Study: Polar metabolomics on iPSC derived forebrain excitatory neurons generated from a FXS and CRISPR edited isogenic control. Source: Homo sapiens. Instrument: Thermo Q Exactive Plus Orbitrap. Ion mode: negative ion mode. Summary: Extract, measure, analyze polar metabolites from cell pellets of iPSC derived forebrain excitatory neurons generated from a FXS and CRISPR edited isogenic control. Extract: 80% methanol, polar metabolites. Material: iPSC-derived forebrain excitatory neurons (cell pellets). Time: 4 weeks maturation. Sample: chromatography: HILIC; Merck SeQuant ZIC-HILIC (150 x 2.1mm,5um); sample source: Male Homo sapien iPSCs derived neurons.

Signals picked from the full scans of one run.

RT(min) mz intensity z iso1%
1.59 99.055 6.2e4 - -
1.59 117.927 6.0e4 - -
1.59 179.093 5.7e4 - -
1.59 215.105 5.7e4 - -
1.59 168.049 5.6e4 - -
1.59 173.065 5.2e4 - -
1.59 163.025 5.1e4 - -
1.59 85.039 4.9e4 - -
1.61 84.044 6.0e4 - -
1.61 137.939 5.8e4 - -
1.61 171.030 5.6e4 - -
1.61 96.968 5.6e4 - -
1.61 156.031 4.4e4 - -
1.61 148.014 4.2e4 - -
1.61 148.087 3.7e4 - -
1.61 185.154 3.4e4 - -
1.64 172.957 6.7e4 - -
1.64 160.087 5.8e4 - -
1.64 162.041 5.6e4 - -
1.64 211.081 5.6e4 - -
1.64 245.079 4.7e4 - -
1.64 207.052 4.3e4 - -
1.64 228.052 4.2e4 - -
1.64 334.897 3.9e4 - -
1.64 187.025 3.7e4 - -
1.64 106.075 3.6e4 - -
1.66 215.057 5.9e4 - -
1.69 163.050 4.6e4 - -
1.71 109.051 6.0e4 - -
1.71 129.045 5.9e4 - -
1.71 95.979 4.1e4 - -
1.71 90.970 3.8e4 - -
1.71 160.014 3.7e4 - -
1.71 112.014 3.6e4 - -
1.76 124.039 3.7e4 - -
1.78 106.044 7.2e4 - -
1.78 79.956 7.2e4 - -
1.78 94.037 5.1e4 - -
1.81 71.012 4.2e4 - -
1.81 603.464 3.7e4 - -
1.83 747.520 2.0e5 - -
1.83 834.530 1.6e5 1 71
1.83 864.576 1.3e5 - -
1.83 860.544 1.2e5 1 68
1.83 465.468 5.2e4 - -
1.84 451.452 1.2e5 1 36
1.84 493.500 9.7e4 1 46
1.84 479.484 4.2e4 - -
1.84 491.484 4.1e4 - -
1.84 403.753 3.7e4 - -
1.86 404.761 2.0e5 2 50
1.86 808.515 1.6e5 - -
1.86 409.405 1.4e5 1 28
1.86 857.520 1.4e5 1 84
1.86 859.535 1.3e5 - -
1.86 862.559 1.2e5 - -
1.86 417.769 1.2e5 2 72
1.86 134.894 1.2e5 - -
1.86 392.761 1.1e5 2 54
1.86 381.374 9.3e4 - -
1.86 341.196 8.7e4 - -
1.86 535.545 6.7e4 - -
1.86 332.174 5.2e4 - -
1.86 407.390 4.8e4 - -
1.86 417.211 4.5e4 - -
1.86 467.447 4.1e4 - -
1.86 393.374 4.0e4 - -
1.86 383.353 3.8e4 - -
1.86 393.769 2.0e5 2 50
1.86 489.278 2.0e5 1 32
1.86 337.206 1.0e5 - -
1.86 405.769 9.5e4 - -
1.86 507.370 8.5e4 1 33
1.86 379.753 7.6e4 - -
1.86 395.389 5.8e4 - -
1.86 397.227 5.7e4 - -
1.86 381.232 5.4e4 - -
1.86 423.421 5.3e4 - -
1.86 353.215 4.7e4 - -
1.86 577.593 4.3e4 - -
1.86 365.343 3.9e4 - -
1.86 425.258 3.2e4 - -
1.88 283.280 1.6e5 - -
1.88 776.561 1.5e5 - -
1.88 317.139 1.4e5 - -
1.88 913.581 1.3e5 - -
1.88 367.358 1.1e5 - -
1.88 784.514 8.5e4 - -
1.88 547.283 7.7e4 - -
1.88 101.023 7.3e4 - -
1.88 323.169 6.5e4 - -
1.88 228.100 5.2e4 - -
1.88 271.131 5.0e4 - -
1.88 279.162 2.2e5 1 20
1.88 353.201 1.7e5 - -
1.88 341.270 7.1e4 - -
1.88 653.302 6.9e4 - -
1.88 321.211 5.8e4 - -
1.88 437.437 5.7e4 - -
1.88 234.100 5.1e4 - -
